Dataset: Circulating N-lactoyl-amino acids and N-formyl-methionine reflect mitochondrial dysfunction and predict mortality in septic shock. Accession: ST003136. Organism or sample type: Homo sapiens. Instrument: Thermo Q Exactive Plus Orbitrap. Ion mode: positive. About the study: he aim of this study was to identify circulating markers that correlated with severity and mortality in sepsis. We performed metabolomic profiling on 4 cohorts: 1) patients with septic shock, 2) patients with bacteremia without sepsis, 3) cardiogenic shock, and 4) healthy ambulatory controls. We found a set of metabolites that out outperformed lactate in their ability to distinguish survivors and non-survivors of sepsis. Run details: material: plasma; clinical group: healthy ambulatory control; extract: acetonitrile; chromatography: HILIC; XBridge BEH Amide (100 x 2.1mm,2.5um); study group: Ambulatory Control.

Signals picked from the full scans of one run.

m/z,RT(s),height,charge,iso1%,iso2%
144.985,371,4.7e6,1,3,-
497.967,371,4.6e6,1,7,-
562.929,371,4.2e6,-,-,-
480.926,371,4.2e6,-,-,-
726.935,371,4.0e6,1,12,-
398.923,371,3.6e6,-,-,-
808.938,371,3.4e6,1,19,-
496.958,371,3.2e6,-,-,-
509.947,371,3.2e6,1,9,-
550.949,371,3.1e6,-,-,-
591.950,371,2.9e6,-,-,-
414.955,371,2.9e6,-,-,-
516.986,371,2.6e6,-,-,-
632.952,371,2.5e6,-,-,-
578.961,371,2.0e6,-,-,-
472.997,371,2.0e6,-,-,-
527.489,371,1.8e6,2,36,-
458.945,371,1.7e6,-,-,-
603.931,371,1.6e6,-,-,-
540.947,371,1.6e6,1,13,-
468.946,371,1.6e6,-,-,-
580.472,371,1.5e6,-,-,-
622.950,371,1.4e6,1,22,-
767.937,371,1.3e6,1,18,-
187.005,371,1.3e6,-,-,-
691.495,371,1.2e6,2,55,-
662.474,371,1.0e6,2,55,-
660.963,371,1.0e6,-,-,-
90.977,371,9.7e5,-,-,-
697.915,371,9.6e5,-,-,-
702.974,372,1.3e7,-,-,-
567.989,372,6.7e6,1,12,-
579.970,372,5.0e6,-,-,-
649.992,372,3.0e6,2,48,-
673.953,372,2.7e6,-,-,-
714.955,372,2.5e6,1,13,-
890.942,372,2.1e6,1,15,-
731.995,372,2.1e6,2,44,-
390.994,372,2.0e6,1,11,-
685.934,372,1.7e6,-,-,-
539.470,372,1.6e6,-,-,-
621.473,372,1.0e6,-,-,-
761.016,373,1.2e7,1,21,5
784.977,373,9.5e6,1,22,-
526.988,373,6.8e6,1,9,-
866.980,373,5.6e6,1,20,-
608.990,373,4.4e6,-,-,-
661.973,373,3.6e6,1,16,-
568.491,373,1.9e6,2,43,-
755.956,373,1.8e6,-,-,-
825.979,373,1.7e6,2,52,-
796.958,373,1.5e6,-,-,-
268.979,373,1.3e6,-,-,-
772.997,373,1.2e6,2,60,-
609.492,373,1.1e6,-,-,-
907.982,373,1.0e6,-,-,-
843.019,375,6.9e6,1,21,6
144.985,375,4.5e6,-,-,-
925.022,375,3.5e6,1,25,7
948.984,375,3.4e6,1,19,-
690.994,375,2.8e6,1,24,-
227.991,375,2.6e6,-,-,-
743.975,375,2.5e6,1,18,-
104.989,375,2.1e6,-,-,-
837.959,375,1.5e6,1,25,-
878.961,375,1.3e6,2,58,-
813.999,375,1.2e6,-,-,-
498.468,375,1.1e6,-,-,-
849.940,375,1.0e6,1,25,-
592.452,375,9.7e5,-,-,-
972.944,375,9.4e5,-,-,-
104.997,376,1.0e6,-,-,-
210.956,377,3.3e6,-,-,-
234.918,377,2.9e6,-,-,-
438.916,377,9.4e5,-,-,-
463.016,378,2.2e6,1,28,12
168.946,378,1.9e6,-,-,-
274.910,378,9.8e5,-,-,-
337.049,379,4.0e7,1,20,13
359.031,379,2.4e7,1,20,13
381.013,379,1.0e7,1,22,12
178.059,379,5.4e6,1,6,-
203.052,379,3.6e6,-,-,-
421.005,379,2.9e6,1,22,-
673.091,379,1.3e6,1,41,36
464.995,379,1.2e6,1,20,-
695.072,379,1.0e6,1,47,31
443.013,379,1.0e6,-,-,-
365.105,379,1.0e6,-,-,-
486.977,379,9.6e5,-,-,-
315.067,380,5.8e7,1,20,13
169.058,380,3.2e6,1,4,-
198.085,380,2.0e6,-,-,-
651.108,380,1.4e6,1,50,34
629.127,380,1.1e6,1,48,-
377.145,382,8.0e6,-,-,-
293.098,382,1.4e6,1,11,-
376.142,382,1.0e6,-,-,-
393.119,384,1.8e6,-,-,-
156.077,385,1.9e7,1,6,-
110.071,385,3.3e6,1,6,-
170.092,386,1.4e6,-,-,-
171.169,386,1.3e6,1,7,-
372.190,388,1.3e6,-,-,-
293.098,393,5.6e7,1,11,2
235.092,393,2.1e7,1,8,1
315.080,393,8.4e6,1,10,-
147.076,393,5.0e6,1,6,-
276.119,393,4.3e6,1,11,-
142.939,393,4.0e6,-,-,-
130.050,393,3.9e6,1,6,-
249.108,393,2.4e6,1,10,-
262.888,393,2.4e6,-,-,-
164.920,393,2.1e6,-,-,-
118.086,393,1.4e6,1,5,-
160.060,393,1.2e6,-,-,-
298.052,393,9.5e5,1,6,9
382.837,393,9.2e5,-,-,-
229.118,395,3.8e6,1,10,-
315.080,400,2.1e8,1,11,2
189.087,400,1.8e7,1,7,1
187.071,400,4.4e6,1,8,-
131.081,400,3.1e6,-,-,-
129.066,400,1.7e6,-,-,-
159.076,400,9.5e5,-,-,-
235.092,401,2.4e7,1,8,1
623.135,402,2.4e7,1,22,5
247.092,402,4.6e6,1,8,-
102.055,402,2.3e6,1,7,-
953.172,402,1.7e6,1,29,-
351.150,402,1.3e6,-,-,-
645.117,402,1.1e6,1,28,-
73.452,402,9.9e5,-,-,-
293.098,403,1.1e9,1,11,2
331.044,403,2.3e8,1,11,2
661.081,403,2.2e7,1,23,6
160.060,403,2.0e7,1,6,1
372.071,403,1.7e7,1,13,2
132.065,403,8.2e6,1,5,-
496.063,403,7.2e6,2,37,-
335.037,403,4.8e6,1,12,-
391.065,403,4.1e6,1,13,-
186.539,403,1.4e6,-,-,-
114.055,403,1.2e6,-,-,-
991.119,403,1.1e6,1,33,-
287.054,403,1.0e6,-,-,-
73.273,403,9.4e5,-,-,-
353.026,405,5.7e6,1,13,-
346.009,407,1.5e6,-,-,-
131.082,413,2.2e6,1,5,-
323.181,413,1.3e6,1,14,-
329.201,413,1.2e6,1,7,-
343.192,415,5.9e6,1,6,2
147.076,415,2.2e6,1,6,-
130.050,415,1.7e6,1,6,-
337.061,415,9.2e5,1,12,-
337.171,416,7.0e6,1,12,2
295.150,416,2.7e6,1,12,2
301.170,416,2.4e6,1,5,2
156.077,421,6.8e6,1,7,1
110.071,421,1.2e6,1,6,-
309.166,423,1.2e6,1,12,-
315.186,423,9.9e5,1,7,-
241.031,425,2.3e6,1,6,9
225.123,430,1.3e6,1,12,1
128.954,442,2.1e6,-,-,-
203.150,455,1.2e7,1,9,-
189.134,478,6.3e6,1,7,-
197.101,484,1.9e6,1,7,-
115.087,485,1.3e6,-,-,-
130.097,487,4.4e6,1,5,-
127.098,488,2.3e6,-,-,-
84.081,489,3.3e6,1,7,-
175.119,490,1.2e8,1,7,-
161.128,490,3.8e7,1,0,-
162.132,490,2.9e6,1,2,-
176.116,490,1.8e6,1,7,-
118.086,490,1.3e6,-,-,-
102.091,490,1.3e6,1,6,-
98.096,490,1.1e6,1,7,3
147.113,491,1.7e7,1,0,-
130.086,491,1.1e7,1,6,-
116.071,491,7.1e6,1,0,-
84.081,491,3.7e6,1,7,-
191.076,491,1.4e6,1,8,-
148.116,491,1.2e6,1,3,-
189.160,493,5.6e6,1,9,-
169.095,493,1.4e6,1,7,-
133.097,494,6.7e6,1,6,1
115.087,494,1.7e6,-,-,-
118.086,510,1.2e6,-,-,-
175.144,513,8.7e6,1,9,-
128.953,513,9.2e5,1,1,-
147.113,525,2.1e6,-,-,-
175.119,538,5.7e6,-,-,-
346.009,542,2.5e6,1,12,2
175.119,551,3.8e6,-,-,-
147.113,551,9.4e5,-,-,-
315.080,560,6.3e6,1,11,2
175.119,560,3.3e6,-,-,-
122.081,560,9.6e5,-,-,-
239.001,842,9.7e5,-,-,-
122.081,856,1.2e6,-,-,-
276.196,857,9.6e5,1,16,-
256.300,883,4.1e6,1,17,2
122.081,894,1.0e6,-,-,-
88.076,896,1.2e6,1,5,-
88.076,901,1.2e6,-,-,-
122.081,901,9.6e5,-,-,-
130.159,905,2.4e6,1,9,-
124.087,928,7.1e8,-,-,-
98.071,928,4.1e7,-,-,-
83.060,928,1.0e7,-,-,-
85.076,928,6.3e6,-,-,-
111.066,928,3.2e6,-,-,-
103.087,928,2.6e6,-,-,-
112.087,928,2.3e6,-,-,-
87.055,928,1.9e6,-,-,-
